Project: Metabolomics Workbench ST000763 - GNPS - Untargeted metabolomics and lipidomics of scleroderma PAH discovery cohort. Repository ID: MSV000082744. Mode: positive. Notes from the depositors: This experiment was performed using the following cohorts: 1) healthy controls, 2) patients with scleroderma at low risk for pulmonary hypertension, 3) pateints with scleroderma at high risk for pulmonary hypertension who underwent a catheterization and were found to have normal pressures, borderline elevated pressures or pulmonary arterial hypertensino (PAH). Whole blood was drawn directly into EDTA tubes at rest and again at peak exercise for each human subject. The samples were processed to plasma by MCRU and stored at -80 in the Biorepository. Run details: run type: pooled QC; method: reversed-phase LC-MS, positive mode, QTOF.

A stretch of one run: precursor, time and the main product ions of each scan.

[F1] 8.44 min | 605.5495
224.238=78
236.237=999
237.241=685
250.253=100
251.258=99
253.270=64
254.248=136
255.253=140
264.269=571
265.271=557
282.279=86
283.282=100
335.179=79
587.598=535

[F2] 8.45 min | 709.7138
59.065=12
88.113=217
236.236=69
254.249=18
264.270=18
282.278=11
574.576=10
586.589=35
586.607=13
604.598=493
610.601=13
610.619=19
622.614=202
709.713=999

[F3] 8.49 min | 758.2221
147.067=14
184.074=25
207.032=13
221.085=31
266.999=7
281.052=161
295.100=9
326.970=10
341.020=71
355.074=46
415.038=51
429.091=84
503.109=116
758.223=999

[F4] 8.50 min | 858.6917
184.074=51
603.530=19
675.536=21
678.676=83
696.691=176
759.596=19
763.509=25
775.545=35
793.555=50
798.651=14
799.539=25
799.614=33
838.699=16
858.692=999

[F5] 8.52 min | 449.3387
59.064=521
88.114=19
283.130=11
350.344=120
366.173=26
366.194=65
449.337=999

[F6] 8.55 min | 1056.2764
223.066=7
266.999=11
281.050=30
297.082=9
341.019=36
355.069=126
371.102=138
415.033=7
429.086=65
445.120=98
503.107=17
519.138=27
1056.277=999

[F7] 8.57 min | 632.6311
262.252=8
263.253=13
264.265=11
266.284=102
268.298=18
282.279=6
284.295=17
606.609=6
614.618=150
632.634=999

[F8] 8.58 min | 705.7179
184.072=155
185.078=37
266.281=51
340.348=48
369.352=86
588.609=189
606.619=999
632.652=73
645.568=70
670.576=47
687.580=32
687.637=32
688.599=40
705.725=296

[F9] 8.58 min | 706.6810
59.062=79
333.280=91
339.291=49
385.345=206
407.314=38
409.331=51
433.336=67
547.474=78
573.486=51
601.515=45
607.616=68
671.562=44
689.578=135
706.683=999

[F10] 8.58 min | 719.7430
88.114=202
184.071=86
266.279=51
283.279=68
369.357=95
563.468=96
614.637=56
618.610=288
620.634=132
632.625=182
632.648=177
701.653=83
702.564=48
719.733=999

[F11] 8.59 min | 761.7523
184.074=558
185.075=95
264.269=82
278.285=74
308.292=28
310.315=47
337.275=47
614.618=23
626.623=62
644.635=999
660.612=41
662.649=296
744.547=39
761.745=425

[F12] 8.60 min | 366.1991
88.114=400
127.088=23
181.069=56
201.046=129
223.107=124
239.150=24
265.163=38
265.218=34
279.092=999
282.174=34
324.193=75
331.271=108
348.243=48
366.199=292
